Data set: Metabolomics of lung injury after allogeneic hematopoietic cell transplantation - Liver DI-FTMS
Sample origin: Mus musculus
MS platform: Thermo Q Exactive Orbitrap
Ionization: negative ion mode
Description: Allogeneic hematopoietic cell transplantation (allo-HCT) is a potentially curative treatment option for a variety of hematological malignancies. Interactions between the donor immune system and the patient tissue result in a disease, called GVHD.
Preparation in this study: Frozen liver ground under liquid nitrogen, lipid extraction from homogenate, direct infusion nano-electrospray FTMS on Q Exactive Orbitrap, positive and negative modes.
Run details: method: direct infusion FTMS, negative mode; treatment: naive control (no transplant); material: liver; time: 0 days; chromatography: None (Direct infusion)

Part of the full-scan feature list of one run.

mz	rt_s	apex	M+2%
832.605	366	6.2e4	-
879.754	366	6.0e4	-
277.185	366	5.9e4	-
875.740	366	5.9e4	-
917.739	371	1.4e5	-
907.785	371	1.4e5	-
804.583	371	7.9e4	-
737.589	371	6.6e4	-
1053.836	371	6.3e4	-
855.600	371	6.2e4	-
921.752	382	1.0e5	-
892.727	387	1.7e5	-
769.549	387	1.1e5	-
926.769	387	6.4e4	-
874.583	387	6.3e4	-
1508.717	387	5.8e4	-
829.594	392	1.0e5	-
743.526	392	6.3e4	-
875.588	392	6.0e4	-
1387.702	392	5.9e4	-
629.493	392	4.8e4	-
651.478	398	5.7e4	-
658.519	398	5.2e4	-
745.533	398	5.0e4	-
1590.794	409	6.3e4	-
656.577	409	5.5e4	-
800.561	414	1.6e5	-
769.551	414	9.4e4	-
874.584	414	6.3e4	-
875.741	414	5.8e4	-
1421.704	414	5.0e4	-
801.570	419	1.5e5	-
800.569	419	7.4e4	-
855.601	419	5.4e4	-
657.506	419	5.0e4	-
632.503	419	4.9e4	-
914.808	425	7.0e4	-
795.552	430	1.1e5	-
654.496	430	5.8e4	-
792.547	430	4.8e4	-
220.179	441	2.5e5	-
829.595	441	6.5e4	-
1508.716	484	2.5e4	-
880.757	484	2.1e4	-
849.580	495	6.8e4	-
768.547	495	5.5e4	-
770.550	495	3.6e4	-
872.574	495	2.9e4	-
1070.818	495	2.3e4	-
1237.807	495	2.0e4	-
629.484	511	1.7e4	-
907.785	528	5.0e4	-
853.591	528	3.1e4	-
1092.937	528	2.5e4	-
807.592	528	1.9e4	-
656.577	528	1.8e4	-
321.148	533	2.5e4	-
372.304	538	5.3e4	-
217.066	544	2.7e5	-
826.584	544	5.5e4	-
917.738	544	5.0e4	-
853.593	544	3.8e4	-
829.594	544	3.4e4	-
891.723	549	8.4e4	-
769.551	549	4.4e4	-
770.554	549	4.0e4	-
873.581	549	3.0e4	-
795.521	549	3.0e4	-
326.188	549	2.8e4	-
916.726	549	2.8e4	-
1187.831	549	2.5e4	-
868.514	549	2.4e4	-
1202.919	549	2.3e4	-
915.811	549	2.3e4	-
1410.699	549	2.3e4	-
864.533	549	2.3e4	-
792.543	549	2.2e4	-
879.754	555	2.6e4	-
835.534	555	2.5e4	-
219.176	560	2.1e6	-
768.547	565	6.5e4	-
1284.810	565	6.1e4	-
882.764	565	2.4e4	-
799.548	565	2.3e4	-
1080.904	571	2.4e4	-
1236.921	571	1.9e4	-
738.583	576	1.7e4	-
